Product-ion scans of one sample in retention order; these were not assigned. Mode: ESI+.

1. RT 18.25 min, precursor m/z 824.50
355.0618 : 4.2
518.2982 : 4.7
520.3098 : 4.2
544.3491 : 3.2
548.3093 : 4.5
560.3112 : 23.1
561.3188 : 6.9
563.1934 : 3.2
629.5710 : 3.4
678.3861 : 3.6
769.1797 : 3.4
801.4813 : 6.5
802.5184 : 5.6
803.4915 : 3.9
811.3613 : 5.6
811.4762 : 3.7
811.5253 : 7.2
812.5077 : 8.3
813.4021 : 3.3
815.4091 : 3.5
816.5651 : 3.9
817.4727 : 100.0
818.4750 : 61.1
819.1476 : 3.9
819.4791 : 25.7
820.4794 : 6.3
820.5615 : 8.5
821.5880 : 5.2

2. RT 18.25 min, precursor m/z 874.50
485.2628 : 5.9
501.2366 : 5.3
518.3008 : 6.7
520.3101 : 5.9
544.3408 : 10.8
548.3096 : 8.2
560.3117 : 39.0
561.3157 : 10.2
562.3147 : 7.8
616.4548 : 9.8
674.4235 : 7.9
851.5204 : 5.9
853.5944 : 6.2
854.3015 : 5.9
859.0218 : 6.5
860.5179 : 5.9
861.0488 : 5.9
861.4969 : 100.0
862.5027 : 60.1
863.5054 : 24.1
864.5415 : 7.9
864.9052 : 5.3
866.5946 : 8.5
867.5266 : 7.6
867.5851 : 9.3
869.5151 : 5.6
871.5056 : 5.3
874.4985 : 5.3

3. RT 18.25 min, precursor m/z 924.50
518.3002 : 9.8
544.3329 : 13.9
560.3044 : 62.0
561.3218 : 20.1
562.3249 : 14.5
588.5021 : 10.0
692.3981 : 11.8
694.3749 : 11.4
710.3766 : 7.6
752.3384 : 7.8
812.3057 : 9.7
884.2123 : 8.5
886.4603 : 8.5
902.0229 : 11.3
905.5193 : 100.0
906.2290 : 8.6
906.4833 : 12.5
906.5411 : 22.7
907.5330 : 22.2
908.2663 : 10.8
908.5250 : 16.2
909.5388 : 13.5
911.4648 : 10.3
912.6174 : 8.6
917.9984 : 8.7
918.6012 : 8.6
921.9702 : 13.0
922.0286 : 9.2

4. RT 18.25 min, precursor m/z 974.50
501.2477 : 14.2
518.3060 : 35.0
520.3233 : 16.5
548.3286 : 16.9
560.3147 : 100.0
561.3159 : 32.2
562.3194 : 20.0
618.4575 : 18.0
692.3666 : 18.9
694.3737 : 12.7
754.3507 : 13.1
898.2006 : 16.1
914.2020 : 24.5
951.5017 : 22.3
952.5861 : 26.9
953.3475 : 20.3
955.3696 : 14.8
956.1562 : 27.9
957.5882 : 24.3
960.5596 : 20.5
961.4440 : 22.2
962.1471 : 14.9
964.3047 : 19.6
965.3431 : 13.1
965.5157 : 14.9
966.5587 : 22.3
968.6722 : 13.0
972.6403 : 41.2

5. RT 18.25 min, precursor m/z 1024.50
518.2996 : 16.0
522.3466 : 10.7
544.3351 : 12.0
560.3077 : 100.0
561.3085 : 13.9
563.2031 : 11.7
565.1842 : 10.0
960.1801 : 8.7
1001.3814 : 13.3
1001.6783 : 25.2
1003.3806 : 8.9
1004.6924 : 13.3
1005.9583 : 11.8
1006.4959 : 10.3
1008.0203 : 8.9
1009.5364 : 11.1
1010.1372 : 8.9
1013.1141 : 11.9
1013.4060 : 17.9
1014.5092 : 11.2
1015.9941 : 11.2
1016.4410 : 20.2
1016.9231 : 9.0
1018.8577 : 14.2
1019.5037 : 11.9
1020.6268 : 9.0
1020.7126 : 11.9
1022.6619 : 9.0

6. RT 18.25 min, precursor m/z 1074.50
518.3121 : 16.2
520.3163 : 9.4
544.3359 : 12.8
548.3156 : 19.4
560.3152 : 100.0
561.3127 : 39.9
607.2398 : 9.4
610.3392 : 10.8
1050.5981 : 19.5
1051.3868 : 27.5
1051.6423 : 11.6
1052.5032 : 14.2
1055.6165 : 16.0
1056.4976 : 12.4
1057.3057 : 8.9
1057.6987 : 8.9
1058.6791 : 8.9
1058.8674 : 8.9
1061.6599 : 19.6
1062.6713 : 10.7
1064.0575 : 8.9
1064.7834 : 11.6
1065.6454 : 19.6
1068.6875 : 8.9
1068.8260 : 12.5
1070.0961 : 14.3
1071.4594 : 13.5
1071.6052 : 11.7

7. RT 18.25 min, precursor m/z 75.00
53.0027 : 17.6
53.0392 : 7.7
55.0529 : 8.7
58.0307 : 5.2
59.0489 : 100.0
60.0471 : 8.6
60.0791 : 8.6
61.0272 : 5.3
61.0405 : 3.8
68.0540 : 3.0
69.0431 : 18.0
70.0643 : 8.2
72.0427 : 4.2
73.0645 : 5.3

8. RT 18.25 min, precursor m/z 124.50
53.0372 : 4.6
55.0544 : 5.0
57.0337 : 6.3
58.0654 : 55.1
59.0493 : 25.0
59.0733 : 13.9
65.0380 : 17.9
70.0676 : 5.9
72.0814 : 9.5
73.0653 : 19.7
74.1010 : 4.6
77.0379 : 10.9
80.0496 : 5.1
84.0433 : 4.3
89.0624 : 7.6
91.0560 : 11.5
92.0480 : 4.8
100.0798 : 6.0
107.0775 : 4.5
108.0822 : 10.1
114.0900 : 5.7
115.0872 : 5.8
118.0869 : 100.0
119.0885 : 6.3
120.0861 : 12.5
121.0280 : 14.0
121.0827 : 9.2
122.0955 : 20.8

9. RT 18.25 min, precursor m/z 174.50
73.0653 : 16.8
91.0535 : 14.5
93.0668 : 12.2
102.0918 : 17.5
105.0709 : 13.0
107.0498 : 14.7
115.0525 : 19.4
117.0679 : 13.0
128.0576 : 11.1
130.0666 : 11.9
135.0453 : 36.4
135.1063 : 15.8
149.0235 : 42.7
149.1186 : 13.1
150.0269 : 16.3
152.0610 : 10.9
152.1448 : 11.3
158.0993 : 17.3
158.1543 : 100.0
159.1610 : 14.4
161.1026 : 12.0
162.1152 : 27.4
163.0410 : 19.0
163.1254 : 12.9
164.1260 : 11.4
165.0689 : 45.9
170.0992 : 19.0
171.1461 : 14.5

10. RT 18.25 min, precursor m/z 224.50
57.0689 : 26.7
77.0384 : 13.0
91.0531 : 16.4
93.0691 : 18.7
112.8923 : 13.4
115.0533 : 11.7
119.0851 : 13.0
127.0530 : 10.5
131.0846 : 14.4
133.0970 : 15.7
149.0226 : 75.0
158.0225 : 10.8
159.0658 : 19.2
165.0526 : 18.4
169.0874 : 13.9
177.0509 : 13.0
177.1241 : 17.7
179.1038 : 48.1
180.1070 : 11.8
193.1209 : 34.1
203.1568 : 13.2
204.1409 : 29.2
205.1570 : 100.0
206.1598 : 15.1
207.1672 : 21.2
217.1059 : 23.9
219.1750 : 16.2
220.1815 : 24.1

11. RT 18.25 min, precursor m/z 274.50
57.0694 : 3.7
121.0284 : 4.3
149.0237 : 100.0
150.0266 : 11.0
191.0853 : 24.6
192.0908 : 4.4
205.0870 : 5.7
253.2151 : 4.1
256.3027 : 9.1
270.3101 : 7.0

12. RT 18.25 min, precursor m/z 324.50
91.0558 : 19.6
112.8977 : 17.7
119.0850 : 11.0
133.1015 : 11.5
147.0821 : 85.6
203.1104 : 10.4
212.2370 : 13.5
221.1210 : 13.5
250.2210 : 10.7
277.2089 : 19.9
279.2311 : 22.9
295.2317 : 16.4
299.1981 : 12.6
301.1452 : 12.3
304.3014 : 100.0
305.3072 : 16.7
307.2486 : 21.4
309.2069 : 33.1
310.2678 : 15.5
312.3289 : 10.8
314.3418 : 13.0
315.1610 : 11.7
315.2292 : 11.3
316.2855 : 16.1
317.1128 : 15.7
317.2879 : 11.3
321.1298 : 10.5
321.2498 : 13.1

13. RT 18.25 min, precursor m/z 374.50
129.0536 : 32.7
133.0950 : 30.7
147.0755 : 27.9
149.0234 : 100.0
163.0724 : 49.2
195.1215 : 20.0
199.9230 : 24.7
233.1528 : 23.5
267.0022 : 26.9
279.2370 : 21.2
285.2616 : 20.1
293.2473 : 26.9
321.2395 : 25.7
339.2679 : 25.1
341.0967 : 22.7
351.2512 : 20.5
352.1923 : 22.4
353.2513 : 28.9
354.2407 : 32.7
355.0675 : 52.9
356.0719 : 26.4
357.2969 : 26.4
365.1366 : 28.1
365.2106 : 24.2
366.2979 : 41.9
367.2247 : 24.9
367.2983 : 22.9
371.0985 : 55.4

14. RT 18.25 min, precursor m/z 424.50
85.0282 : 14.2
112.8955 : 14.2
133.0860 : 16.1
149.0218 : 15.5
161.1304 : 12.7
185.1140 : 31.1
227.1965 : 13.1
279.2325 : 100.0
280.2327 : 23.7
319.2682 : 14.7
347.2706 : 12.8
373.2713 : 20.9
393.2993 : 15.2
395.2981 : 12.8
404.2638 : 20.0
405.2535 : 14.2
406.2764 : 18.8
407.2200 : 12.6
407.2749 : 23.9
407.3373 : 23.5
409.2362 : 16.4
409.2851 : 21.4
410.3039 : 23.2
411.2479 : 14.3
412.3347 : 17.7
413.2815 : 24.5
417.2693 : 21.2
419.3015 : 13.2

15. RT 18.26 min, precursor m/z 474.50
86.0971 : 16.8
89.0594 : 11.2
104.1073 : 57.5
125.0002 : 25.3
133.0864 : 21.6
147.0670 : 13.3
177.1137 : 14.3
181.0291 : 19.9
184.0746 : 100.0
227.2016 : 13.9
240.1009 : 19.8
279.2348 : 21.7
341.0196 : 43.0
342.0255 : 12.9
343.0129 : 11.5
363.3118 : 11.3
429.0930 : 24.3
430.0920 : 14.6
445.1179 : 34.6
446.1265 : 13.9
451.3079 : 12.8
451.3657 : 26.7
452.3651 : 18.3
461.2946 : 23.0
467.2837 : 20.7
467.3599 : 43.1
468.1133 : 40.7
468.3824 : 45.6

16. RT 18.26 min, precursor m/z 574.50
104.1082 : 10.7
184.0749 : 7.0
227.2005 : 6.3
489.3218 : 14.9
490.3252 : 5.6
495.3891 : 7.8
501.2392 : 21.5
502.2411 : 6.0
512.4163 : 18.4
513.4187 : 7.0
522.3534 : 3.1
539.3933 : 3.8
550.3315 : 6.0
551.3364 : 6.7
555.4122 : 4.2
556.4136 : 7.3
557.4377 : 4.1
559.2943 : 3.0
559.4702 : 4.0
560.3131 : 100.0
561.3175 : 38.0
562.3159 : 24.8
563.2072 : 7.7
563.3197 : 6.8
564.4355 : 4.4
572.3745 : 23.2
572.4349 : 12.5

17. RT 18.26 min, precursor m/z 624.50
221.0839 : 15.3
227.2017 : 39.0
355.0723 : 52.5
356.0710 : 19.4
357.0660 : 16.0
533.3461 : 62.6
534.3474 : 25.1
556.4483 : 27.2
560.3102 : 49.9
561.3177 : 16.5
583.3993 : 21.2
600.4419 : 22.2
602.4210 : 16.6
606.3705 : 14.6
607.2346 : 59.6
608.2367 : 16.1
609.2322 : 16.1
610.1859 : 100.0
610.3284 : 34.7
611.1898 : 64.8
612.1851 : 39.3
613.1849 : 24.5
616.1758 : 42.0
616.4670 : 67.7
617.1763 : 17.4
617.4634 : 27.4
621.3617 : 66.5
622.3638 : 25.1

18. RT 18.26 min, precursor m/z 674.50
184.0726 : 11.3
227.1977 : 13.7
341.0258 : 8.5
342.0201 : 7.1
429.0854 : 17.0
520.3062 : 9.2
533.3459 : 8.4
560.3087 : 22.3
577.3608 : 6.9
616.1854 : 14.3
617.1774 : 7.4
651.2540 : 46.2
652.2568 : 16.4
653.2630 : 17.8
653.3778 : 8.7
656.3578 : 6.8
658.3609 : 8.7
658.4786 : 8.7
660.3914 : 10.5
660.4858 : 35.6
661.5062 : 12.9
663.4212 : 12.3
664.4248 : 7.1
665.3879 : 100.0
666.3920 : 36.8
667.4108 : 6.6
671.4502 : 31.0
672.4477 : 11.1

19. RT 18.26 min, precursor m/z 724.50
133.0874 : 5.3
184.0741 : 20.6
227.2034 : 12.6
501.2356 : 4.8
518.3051 : 4.9
560.3161 : 32.8
561.3146 : 9.7
700.4218 : 5.1
701.3858 : 10.9
701.5583 : 16.7
702.5764 : 10.2
703.4124 : 7.0
704.5237 : 5.4
706.6010 : 5.7
707.4467 : 6.4
708.4716 : 10.6
709.4240 : 100.0
710.3503 : 7.7
710.4188 : 31.9
711.4307 : 21.3
715.4835 : 12.6
716.3475 : 5.2
717.3822 : 5.2
717.5540 : 4.8
718.5031 : 8.7
719.2003 : 9.0
722.4732 : 12.0

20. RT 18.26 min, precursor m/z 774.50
133.0871 : 6.0
177.1159 : 5.9
233.1899 : 4.7
277.2210 : 7.7
505.1180 : 4.9
518.3110 : 6.3
534.2875 : 4.4
548.3207 : 4.5
560.3158 : 27.6
561.3275 : 5.9
616.1732 : 5.7
735.5031 : 6.5
751.4573 : 5.0
752.5244 : 100.0
753.4466 : 59.6
753.5153 : 37.5
754.4471 : 14.8
754.5372 : 14.3
755.4303 : 13.0
757.3373 : 6.8
758.2233 : 22.5
759.2338 : 17.5
759.5403 : 6.3
760.2012 : 12.2
763.5607 : 6.4
765.3847 : 5.0
769.4717 : 12.0
770.5417 : 8.5

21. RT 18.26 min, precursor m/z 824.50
518.3011 : 5.0
544.3453 : 4.0
560.3072 : 19.6
561.3130 : 4.6
800.4946 : 3.2
803.2319 : 3.2
803.5178 : 4.1
804.5765 : 5.9
805.4275 : 4.5
806.5614 : 3.8
809.4158 : 3.2
811.5317 : 10.8
812.5319 : 5.8
814.4537 : 4.8
814.5182 : 4.7
817.4758 : 100.0
818.4818 : 48.5
819.4752 : 27.5
820.4979 : 8.5
820.5820 : 8.6
821.5706 : 3.2
822.5740 : 3.5

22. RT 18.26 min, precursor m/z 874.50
518.2978 : 5.5
520.3138 : 6.0
544.3423 : 6.1
545.3544 : 5.0
548.3098 : 8.0
560.3099 : 28.1
561.3178 : 13.6
562.3145 : 4.6
660.4280 : 4.0
674.4047 : 5.0
720.3767 : 4.2
840.5449 : 4.5
851.4786 : 3.9
855.5803 : 5.1
856.5380 : 9.3
857.0238 : 4.5
858.4601 : 9.6
859.5308 : 4.0
860.6063 : 4.3
861.4948 : 100.0
862.4926 : 72.6
863.4992 : 23.0
864.4927 : 9.7
864.5787 : 5.7
866.4444 : 7.4
866.5564 : 4.3
867.5422 : 4.6
870.5336 : 5.4

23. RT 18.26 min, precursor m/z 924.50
518.2952 : 12.1
544.3449 : 16.1
548.3297 : 9.8
560.3129 : 45.2
561.3212 : 15.9
628.5191 : 12.0
694.3762 : 14.6
826.2576 : 12.6
828.2883 : 8.7
900.5893 : 8.6
901.4772 : 10.3
902.5123 : 9.1
905.5258 : 100.0
906.2438 : 18.3
906.5281 : 31.7
907.2803 : 19.5
907.5228 : 26.5
908.7150 : 9.2
909.5416 : 9.8
912.4279 : 11.5
912.5461 : 10.4
913.7624 : 14.9
915.9979 : 14.5
916.0372 : 9.2
921.5541 : 12.7
922.0015 : 9.9
922.2149 : 9.2
922.7106 : 8.1

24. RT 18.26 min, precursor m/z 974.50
501.2321 : 21.4
518.3129 : 23.8
544.3466 : 16.7
548.3113 : 13.3
560.3100 : 100.0
561.3150 : 39.6
672.4221 : 20.9
678.4155 : 18.6
696.3691 : 14.1
886.2459 : 12.3
898.2036 : 23.3
900.1910 : 18.8
916.1460 : 14.3
926.2444 : 14.4
950.5558 : 22.1
950.6415 : 14.7
951.5562 : 29.5
952.5706 : 30.2
955.4995 : 20.2
956.1754 : 14.8
959.5087 : 12.8
960.1557 : 18.4
964.4792 : 12.9
966.4860 : 16.7
967.5645 : 22.1
969.4416 : 14.8
972.5666 : 16.8
972.6482 : 22.4

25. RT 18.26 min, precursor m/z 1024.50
501.2491 : 18.0
518.3095 : 26.7
522.3537 : 15.1
548.3087 : 23.1
560.3147 : 100.0
561.3137 : 51.3
562.3102 : 28.8
676.4160 : 14.3
860.3593 : 17.0
898.2556 : 17.4
1000.7092 : 18.4
1004.7877 : 29.9
1006.6483 : 24.4
1009.9802 : 16.1
1010.5059 : 14.0
1010.6346 : 16.2
1011.5516 : 18.7
1012.1122 : 16.2
1014.1584 : 17.5
1014.5000 : 13.9
1015.6562 : 22.1
1017.2594 : 18.5
1017.5567 : 14.1
1018.3918 : 14.0
1018.6130 : 20.9
1019.6480 : 16.2
1021.9537 : 16.2
1022.5680 : 34.9

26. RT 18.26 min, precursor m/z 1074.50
518.3094 : 17.8
520.3151 : 29.6
548.3257 : 29.0
560.3126 : 100.0
561.3156 : 21.4
562.3165 : 36.2
931.9911 : 17.1
992.1343 : 17.6
1051.1075 : 34.6
1055.3208 : 21.9
1056.5526 : 18.2
1056.6720 : 45.7
1058.6865 : 32.8
1059.0973 : 25.5
1059.6327 : 21.9
1060.9640 : 32.8
1061.6219 : 21.9
1062.6891 : 22.1
1064.6104 : 18.3
1064.8439 : 16.6
1064.9790 : 18.3
1065.3938 : 25.6
1066.7587 : 14.6
1068.5999 : 18.3
1070.0986 : 44.0
1070.3845 : 14.7
1071.5631 : 25.7
1072.5981 : 31.3

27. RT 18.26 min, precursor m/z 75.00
51.0223 : 6.1
53.0008 : 9.0
53.0378 : 7.1
55.0530 : 5.7
56.0486 : 5.1
58.0626 : 5.3
59.0495 : 100.0
60.0530 : 14.6
60.0786 : 4.3
61.0350 : 12.0
69.0419 : 28.9
70.0671 : 3.6
72.0785 : 13.0

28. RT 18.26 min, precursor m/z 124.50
55.0550 : 5.7
58.0642 : 46.7
59.0486 : 30.0
59.0711 : 20.8
65.0375 : 19.6
69.0377 : 3.8
69.0677 : 4.3
70.0629 : 4.7
72.0805 : 17.7
73.0631 : 17.5
77.0383 : 9.3
78.0353 : 6.4
79.0559 : 6.4
81.0656 : 6.5
91.0506 : 10.1
92.0488 : 5.2
93.0570 : 9.7
106.0626 : 5.3
107.0768 : 9.3
108.0820 : 5.9
109.0101 : 4.8
109.0734 : 4.3
115.0540 : 4.7
117.0822 : 5.9
118.0855 : 100.0
119.0877 : 17.4
121.0283 : 12.5
122.0947 : 10.2

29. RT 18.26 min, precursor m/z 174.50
73.0659 : 31.7
81.0721 : 11.8
91.0558 : 13.9
95.0509 : 11.6
102.0921 : 21.8
105.0344 : 11.3
105.0691 : 15.4
107.0850 : 12.0
118.0753 : 11.6
121.0942 : 12.1
130.0637 : 12.5
131.0807 : 11.9
133.0655 : 11.6
135.0459 : 41.8
135.1072 : 22.0
149.0246 : 68.9
150.0285 : 15.7
155.1045 : 16.3
156.0878 : 15.3
157.0867 : 12.3
158.0962 : 13.6
158.1536 : 100.0
159.0867 : 14.1
159.1573 : 12.8
162.1127 : 16.7
163.0387 : 22.7
165.0706 : 42.1
170.0963 : 13.5

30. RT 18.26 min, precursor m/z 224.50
57.0701 : 32.3
69.0715 : 13.8
77.0390 : 15.2
93.0709 : 16.8
135.1154 : 18.1
140.9993 : 17.0
145.1030 : 12.8
149.0231 : 100.0
158.0278 : 14.1
159.0639 : 25.3
173.0783 : 12.3
177.0546 : 14.5
177.1240 : 15.9
178.1292 : 16.3
179.1054 : 36.8
191.0854 : 12.9
193.1202 : 34.1
203.1500 : 18.2
204.1373 : 31.4
205.1585 : 91.3
207.1658 : 16.1
209.1576 : 16.5
214.0929 : 12.2
217.1096 : 19.9
219.1738 : 20.1
220.1819 : 37.0
221.1235 : 12.7
222.1137 : 17.4

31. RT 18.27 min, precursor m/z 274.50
57.0708 : 3.5
121.0297 : 3.9
149.0243 : 100.0
150.0265 : 14.2
158.1900 : 3.3
186.2241 : 4.1
190.0822 : 3.4
191.0874 : 23.8
192.0890 : 4.2
205.0865 : 5.7
253.2200 : 3.5
256.2990 : 8.9
257.3014 : 3.2
270.3140 : 3.6

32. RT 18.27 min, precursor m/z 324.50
91.0553 : 32.2
98.9848 : 26.1
112.8962 : 48.0
114.8923 : 19.9
119.0845 : 22.8
133.1005 : 21.4
145.1000 : 20.3
147.0798 : 94.8
148.0827 : 17.8
151.0951 : 21.2
157.1036 : 18.7
163.0773 : 20.3
199.1740 : 19.5
212.2364 : 22.8
245.2272 : 18.6
253.1449 : 16.3
277.2167 : 17.1
279.2260 : 22.7
295.2209 : 18.8
300.3494 : 28.1
304.2993 : 100.0
305.3007 : 19.2
309.2034 : 33.9
313.2281 : 18.2
314.3410 : 18.8
316.2807 : 31.3
320.2984 : 17.8
321.2446 : 19.0

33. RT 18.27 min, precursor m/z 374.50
112.8950 : 19.2
129.0519 : 19.0
133.0918 : 19.4
147.0734 : 17.6
149.0223 : 100.0
163.0742 : 57.1
259.1657 : 17.2
266.9972 : 24.7
279.2291 : 19.4
287.1533 : 18.8
321.2389 : 16.8
333.2440 : 18.9
334.2546 : 21.9
341.0876 : 19.0
341.2027 : 16.7
351.1901 : 34.5
351.2610 : 23.6
353.1946 : 25.7
355.0684 : 37.0
356.0694 : 22.6
359.1942 : 29.5
365.1421 : 51.8
365.2897 : 24.0
366.2979 : 38.2
367.2156 : 21.0
369.2713 : 17.5
371.1035 : 29.2
372.3298 : 18.7

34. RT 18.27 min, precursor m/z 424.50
81.0691 : 18.6
85.0276 : 19.9
89.0583 : 23.6
112.8960 : 24.2
133.0876 : 38.8
147.0784 : 25.6
149.0228 : 28.6
177.1167 : 22.4
185.1182 : 32.8
221.1585 : 24.0
279.1738 : 19.5
279.2319 : 100.0
280.2340 : 24.4
353.2298 : 19.9
373.2851 : 18.5
400.3440 : 20.4
401.3114 : 23.8
404.2624 : 31.2
407.2720 : 21.3
407.3309 : 35.3
409.1928 : 18.7
409.2597 : 20.0
410.3022 : 40.8
411.3070 : 20.0
412.3419 : 34.8
415.2644 : 18.8
418.3113 : 20.8
421.2296 : 22.4

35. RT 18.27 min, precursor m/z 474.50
86.0979 : 17.3
89.0595 : 12.3
104.1078 : 64.5
125.0006 : 19.5
133.0876 : 21.3
147.0668 : 17.2
177.1153 : 12.1
181.0267 : 22.5
184.0748 : 100.0
227.2060 : 11.6
240.1014 : 21.9
279.2317 : 23.3
341.0214 : 42.0
342.0208 : 13.0
363.3127 : 13.4
401.2631 : 11.8
429.0918 : 23.8
445.1228 : 39.4
446.1227 : 17.3
447.1172 : 15.1
451.3629 : 71.4
461.2875 : 34.2
462.3036 : 15.7
465.3486 : 12.7
467.2835 : 23.1
467.3596 : 66.2
468.1129 : 29.0
468.3826 : 48.9

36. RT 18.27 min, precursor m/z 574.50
104.1053 : 9.7
133.0851 : 3.9
184.0727 : 9.5
227.2028 : 6.0
489.3203 : 16.6
490.3273 : 5.0
495.3875 : 6.7
501.2395 : 26.6
502.2415 : 5.8
512.4155 : 22.8
513.4234 : 8.7
539.3804 : 5.9
550.3511 : 6.2
551.3365 : 7.9
555.3348 : 3.5
555.4126 : 6.6
556.4122 : 9.1
557.4492 : 4.5
559.4715 : 3.4
560.3131 : 100.0
561.3181 : 39.1
562.3122 : 19.2
563.2065 : 8.9
563.3225 : 6.6
564.4332 : 4.1
565.1992 : 3.6
572.3718 : 41.3
572.4339 : 12.5

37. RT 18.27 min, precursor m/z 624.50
221.0821 : 15.2
227.1995 : 37.5
281.0526 : 14.4
355.0695 : 51.1
356.0672 : 17.7
357.0682 : 15.3
533.3467 : 55.4
534.3504 : 18.6
556.4382 : 27.0
560.3149 : 32.9
600.4375 : 19.0
605.3873 : 14.3
607.2331 : 58.2
608.2310 : 15.0
609.2313 : 22.2
610.1805 : 59.2
610.3271 : 29.6
611.1851 : 44.2
611.3326 : 15.1
612.1798 : 33.3
613.1776 : 13.8
615.4236 : 13.5
616.1760 : 45.4
616.4550 : 46.0
617.1801 : 19.0
617.4599 : 23.4
621.3636 : 100.0
622.3632 : 24.8

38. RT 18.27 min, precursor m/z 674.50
184.0734 : 9.9
227.1990 : 14.9
341.0180 : 9.7
355.0660 : 9.9
429.0905 : 18.6
533.3406 : 8.3
560.3165 : 15.0
577.3776 : 16.7
591.2499 : 7.9
616.1889 : 21.1
617.1749 : 7.7
651.2635 : 52.7
652.2573 : 18.7
652.4327 : 7.6
653.2784 : 22.6
653.4078 : 11.0
655.3434 : 12.2
660.5004 : 15.7
661.4987 : 9.2
663.3317 : 8.3
663.3839 : 8.1
664.4022 : 7.7
665.3882 : 100.0
666.4000 : 35.3
667.3884 : 18.6
668.3828 : 8.0
669.4067 : 9.0
671.4586 : 22.6

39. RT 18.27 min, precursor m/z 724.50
184.0723 : 27.2
227.2006 : 13.4
518.3083 : 5.8
560.3055 : 20.5
561.3137 : 6.0
564.4839 : 7.2
651.2433 : 5.5
700.4131 : 6.7
701.3691 : 8.4
701.5667 : 30.0
702.5355 : 10.1
703.3690 : 10.4
704.5131 : 16.9
705.5208 : 14.9
706.5371 : 5.4
707.1271 : 6.0
708.4409 : 12.5
708.4993 : 6.1
709.4074 : 100.0
710.4109 : 40.6
711.4287 : 21.7
712.3888 : 5.8
712.4562 : 6.1
715.3499 : 7.5
715.4843 : 22.4
721.3134 : 5.4
722.3928 : 5.5

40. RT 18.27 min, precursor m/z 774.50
133.0867 : 6.7
177.1129 : 4.0
277.2197 : 4.8
548.3154 : 3.5
560.3223 : 9.9
735.4998 : 5.3
736.5014 : 4.5
751.4834 : 5.3
752.5230 : 100.0
753.4386 : 13.0
753.5238 : 56.1
754.4368 : 7.4
754.5057 : 19.6
755.4482 : 7.3
756.4465 : 4.7
757.4480 : 5.7
758.2275 : 8.2
759.2261 : 6.3
759.5131 : 8.1
760.2207 : 7.7
766.1609 : 3.1
768.4732 : 3.9

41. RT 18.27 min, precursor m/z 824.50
355.0674 : 3.9
501.2295 : 6.1
518.2971 : 4.2
544.3418 : 3.8
548.3141 : 4.3
560.3097 : 12.1
561.3110 : 4.8
800.5713 : 3.0
801.4912 : 7.7
802.5612 : 3.1
803.6063 : 3.1
804.5480 : 4.1
806.5078 : 4.8
807.4661 : 6.1
810.5568 : 3.7
811.5096 : 10.5
812.5207 : 9.3
813.3525 : 3.1
814.5081 : 4.8
814.6104 : 3.4
817.4734 : 100.0
818.4690 : 49.7
819.4669 : 23.4
820.3433 : 3.1
820.4891 : 7.5
821.5049 : 6.8
821.5847 : 5.1
822.5370 : 3.1

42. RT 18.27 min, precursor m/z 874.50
489.2250 : 4.9
520.3107 : 7.6
544.3332 : 11.8
549.3008 : 5.2
560.3082 : 34.3
561.3205 : 12.6
562.3262 : 10.2
563.2996 : 5.0
602.4702 : 5.4
604.4650 : 6.1
664.4603 : 7.6
676.4003 : 5.1
680.4039 : 7.4
718.3802 : 5.6
854.4653 : 7.2
858.3170 : 6.5
859.4720 : 10.4
861.5032 : 100.0
862.5071 : 47.1
863.5107 : 33.6
864.2935 : 5.0
864.5128 : 13.8
864.5871 : 11.9
867.5526 : 6.5
869.5909 : 10.9
870.4836 : 6.2
871.4940 : 11.9
872.8548 : 5.8

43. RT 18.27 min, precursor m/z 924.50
518.2950 : 11.2
544.3324 : 9.2
548.3330 : 8.4
560.3032 : 48.4
561.3176 : 11.7
610.3254 : 8.8
662.4459 : 11.2
696.3903 : 20.8
710.3435 : 9.5
750.3398 : 8.6
774.2914 : 8.7
868.2921 : 10.4
900.5795 : 11.8
902.0199 : 9.4
903.3915 : 9.4
905.5195 : 100.0
906.5386 : 51.2
907.2682 : 12.5
907.5392 : 22.1
908.2606 : 17.8
909.5685 : 11.8
910.5500 : 26.1
910.6337 : 9.0
912.5191 : 9.0
920.6683 : 9.0
921.4681 : 10.7
922.0094 : 19.2
922.2802 : 8.3

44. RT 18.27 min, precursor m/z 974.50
544.3328 : 15.2
548.3159 : 25.5
560.3092 : 100.0
561.3177 : 22.3
692.3403 : 16.2
694.3607 : 23.7
886.2278 : 24.7
898.2202 : 21.5
900.1939 : 28.2
914.2057 : 26.2
950.5221 : 21.2
952.5995 : 17.7
954.6196 : 28.9
955.2222 : 17.8
955.6126 : 15.6
957.5223 : 20.1
958.5660 : 15.6
961.5503 : 24.7
964.1412 : 19.0
965.4958 : 15.8
966.1802 : 17.9
966.5240 : 17.9
966.6158 : 20.1
967.3615 : 15.6
967.6426 : 20.1
967.9852 : 15.6
970.4297 : 20.1
972.6477 : 28.3

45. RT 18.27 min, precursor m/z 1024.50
112.8951 : 15.0
499.1465 : 15.2
522.3647 : 25.8
544.3238 : 17.1
548.3096 : 31.8
560.3052 : 100.0
560.4815 : 29.2
561.3036 : 32.2
562.3094 : 25.4
607.2180 : 19.4
956.1526 : 15.7
1001.5051 : 17.8
1001.6959 : 28.5
1002.5986 : 32.3
1003.6156 : 32.0
1004.0899 : 17.8
1004.5750 : 32.0
1006.5303 : 32.1
1006.6796 : 21.5
1010.5128 : 28.5
1010.6486 : 16.2
1011.5498 : 21.5
1011.6179 : 17.8
1013.6310 : 23.4
1014.5797 : 17.9
1015.1465 : 25.0
1019.3895 : 17.9
1022.6083 : 16.3

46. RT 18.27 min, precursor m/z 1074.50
112.8960 : 10.9
522.3449 : 16.7
544.3194 : 15.2
548.3099 : 37.4
560.3052 : 100.0
561.3161 : 17.3
562.3319 : 13.5
586.3022 : 11.8
978.1615 : 12.7
990.1232 : 17.9
1052.6162 : 13.2
1054.5139 : 23.8
1056.4685 : 13.2
1058.5121 : 21.2
1058.5790 : 21.2
1058.8522 : 21.2
1060.4304 : 15.9
1060.6865 : 13.2
1062.9749 : 21.2
1064.7332 : 15.9
1065.6649 : 15.9
1066.4342 : 18.6
1066.6418 : 27.9
1067.6838 : 16.1
1070.4318 : 13.3
1070.6813 : 13.3
1071.2220 : 16.0
1071.8420 : 16.1

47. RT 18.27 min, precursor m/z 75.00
53.0032 : 12.3
53.0389 : 7.8
58.0643 : 6.4
59.0498 : 100.0
60.0531 : 4.6
60.0811 : 11.9
61.0398 : 4.8
63.9978 : 3.0
69.0444 : 22.5
70.0645 : 5.5
72.0815 : 3.6
73.0663 : 4.6

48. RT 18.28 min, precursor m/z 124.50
55.0525 : 6.5
58.0639 : 65.8
59.0479 : 39.7
59.0722 : 16.1
61.0650 : 9.8
65.0372 : 19.1
67.0507 : 5.0
72.0791 : 9.2
73.0636 : 23.8
77.0380 : 9.9
80.0505 : 5.3
91.0545 : 8.3
93.0550 : 5.9
94.0644 : 4.6
106.0670 : 6.1
107.0694 : 6.4
108.0776 : 5.8
114.0920 : 7.8
114.8926 : 4.9
115.0540 : 12.2
117.0690 : 8.6
118.0844 : 100.0
119.0850 : 14.2
120.0763 : 4.6
121.0254 : 9.3
121.0675 : 6.5
121.0971 : 4.6
122.0947 : 18.0

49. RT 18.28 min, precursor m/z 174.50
57.0687 : 12.2
73.0643 : 20.6
77.0378 : 14.9
91.0529 : 12.2
93.0676 : 15.2
102.0907 : 15.0
105.0687 : 12.4
107.0509 : 18.4
107.0805 : 12.2
131.0869 : 12.6
133.0665 : 18.7
135.0435 : 48.6
135.1043 : 18.4
149.0237 : 60.1
150.0285 : 18.9
151.1102 : 15.6
152.0626 : 14.5
152.1420 : 13.7
157.0777 : 16.5
158.1550 : 100.0
159.1574 : 15.1
160.1092 : 14.4
162.1182 : 14.6
163.0389 : 16.7
163.1248 : 14.2
165.0701 : 26.9
168.0806 : 12.6
170.0972 : 17.5

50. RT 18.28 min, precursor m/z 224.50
57.0693 : 27.8
69.0683 : 13.4
81.0683 : 13.4
91.0530 : 18.4
95.0850 : 12.6
121.0276 : 12.2
129.0693 : 20.0
133.0974 : 17.8
145.1022 : 11.9
149.0234 : 100.0
159.0663 : 29.6
165.0556 : 20.6
169.1104 : 14.8
175.1082 : 14.2
177.0582 : 16.4
177.1296 : 13.6
179.1052 : 21.5
193.1242 : 30.5
204.1397 : 13.7
205.1594 : 89.3
206.1627 : 14.7
207.1728 : 16.4
208.1602 : 13.7
214.0959 : 15.3
217.1090 : 22.7
219.1742 : 17.4
220.1820 : 31.6
222.1178 : 23.9

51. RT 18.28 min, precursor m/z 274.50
57.0709 : 3.3
121.0298 : 3.4
149.0245 : 100.0
150.0286 : 12.9
186.2241 : 3.4
191.0867 : 15.5
201.0472 : 3.5
205.0858 : 6.5
251.1984 : 3.1
256.3023 : 9.4
270.2819 : 4.4
270.3160 : 5.3

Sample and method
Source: Homo sapiens
Mass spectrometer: TripleTOF 5600+
Material: serum
Clinical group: NASH with hepatocellular carcinoma
Method: SWATH positive mode
Dataset: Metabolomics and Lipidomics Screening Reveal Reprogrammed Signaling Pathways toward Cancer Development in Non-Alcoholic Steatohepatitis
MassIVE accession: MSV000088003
